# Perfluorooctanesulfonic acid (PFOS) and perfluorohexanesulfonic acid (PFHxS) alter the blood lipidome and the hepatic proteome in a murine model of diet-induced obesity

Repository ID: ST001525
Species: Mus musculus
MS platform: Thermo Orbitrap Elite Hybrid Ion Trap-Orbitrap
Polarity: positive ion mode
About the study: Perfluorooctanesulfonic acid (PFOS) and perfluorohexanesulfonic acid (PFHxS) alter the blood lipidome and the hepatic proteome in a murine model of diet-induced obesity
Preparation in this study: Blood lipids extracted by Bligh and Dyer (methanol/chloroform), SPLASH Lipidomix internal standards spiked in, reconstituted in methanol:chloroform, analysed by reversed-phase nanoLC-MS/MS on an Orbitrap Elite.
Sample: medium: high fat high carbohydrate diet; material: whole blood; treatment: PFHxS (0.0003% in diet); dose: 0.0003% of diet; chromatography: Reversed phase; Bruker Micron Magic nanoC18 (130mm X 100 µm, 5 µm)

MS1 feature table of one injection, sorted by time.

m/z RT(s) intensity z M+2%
784.583 2889 4.5e3 - -
1064.208 2889 3.9e3 - -
587.162 2893 1.4e4 - -
633.149 2893 8.9e3 - -
1150.322 2893 7.9e3 - -
761.200 2893 7.9e3 1 -
990.190 2893 7.9e3 - -
986.232 2893 6.7e3 - -
767.154 2893 6.1e3 - -
983.255 2893 5.1e3 1 -
852.229 2902 1.3e4 1 55
1300.318 2902 9.2e3 - -
1076.303 2902 5.3e3 - -
908.235 2902 5.1e3 1 -
1294.362 2902 4.1e3 - -
1296.362 2902 2.7e3 - -
649.666 2919 5.0e3 - -
355.337 2919 4.7e3 - -
641.087 2923 4.6e3 - -
655.102 2923 4.3e3 - -
354.701 2923 4.1e3 - -
602.178 2927 9.7e3 - -
1337.343 2927 6.0e3 1 -
1023.237 2927 5.8e3 - -
444.105 2927 4.9e3 - -
355.496 2927 3.3e3 - -
605.121 2931 5.7e3 - -
494.050 2931 4.8e3 - -
376.077 2931 4.6e3 - -
459.135 2931 4.6e3 - -
370.355 2931 4.2e3 - -
693.152 2931 4.1e3 - -
520.103 2931 3.8e3 - -
428.652 2931 3.8e3 - -
417.070 2935 8.6e3 - -
1023.214 2935 7.4e3 - -
443.068 2935 3.9e3 - -
354.807 2939 7.4e3 - -
1011.360 2939 6.1e3 - -
603.175 2939 5.8e3 - -
795.219 2939 5.6e3 - -
633.091 2939 5.3e3 - -
841.152 2939 5.0e3 - -
559.132 2939 4.7e3 - -
429.550 2939 4.5e3 - -
478.997 2939 3.5e3 - -
569.384 2943 6.9e3 - -
853.248 2943 6.1e3 - -
859.202 2943 5.1e3 - -
360.066 2947 7.4e3 - -
1409.362 2951 7.7e3 1 -
746.604 2951 6.1e3 - -
368.425 2951 5.9e3 - -
355.504 2951 5.5e3 - -
354.635 2951 5.2e3 - -
411.097 2951 5.1e3 - -
715.088 2951 5.0e3 - -
354.693 2951 4.2e3 - -
354.674 2956 8.7e3 - -
428.564 2956 7.0e3 - -
600.131 2956 4.8e3 - -
355.588 2956 4.5e3 - -
354.810 2960 1.0e4 - -
383.101 2960 9.4e3 - -
607.172 2960 9.2e3 - -
428.528 2960 7.5e3 - -
355.472 2960 6.6e3 - -
429.622 2960 6.1e3 - -
429.522 2960 6.0e3 - -
355.394 2960 5.7e3 - -
784.583 2960 5.4e3 - -
355.377 2960 5.2e3 - -
355.560 2960 5.0e3 - -
1173.255 2960 5.0e3 - -
354.543 2968 5.7e3 - -
428.757 2968 4.8e3 - -
748.186 2972 8.3e3 - -
355.537 2972 6.0e3 - -
930.264 2976 1.0e4 - -
355.478 2976 7.7e3 - -
429.650 2976 7.2e3 - -
428.477 2976 6.6e3 - -
429.563 2976 6.6e3 - -
354.760 2976 6.4e3 - -
354.719 2976 5.5e3 - -
400.005 2980 1.8e4 - -
355.333 2980 1.2e4 - -
354.347 2980 9.6e3 - -
361.060 2980 7.1e3 - -
494.049 2980 6.8e3 - -
429.703 2980 6.4e3 - -
429.531 2980 6.2e3 - -
354.659 2980 4.8e3 - -
803.160 2987 1.7e4 - -
509.098 2987 1.4e4 - -
787.108 2987 1.4e4 - -
491.089 2987 1.3e4 - -
493.014 2987 1.3e4 - -
1333.344 2987 1.3e4 1 -
1118.283 2987 1.2e4 - -
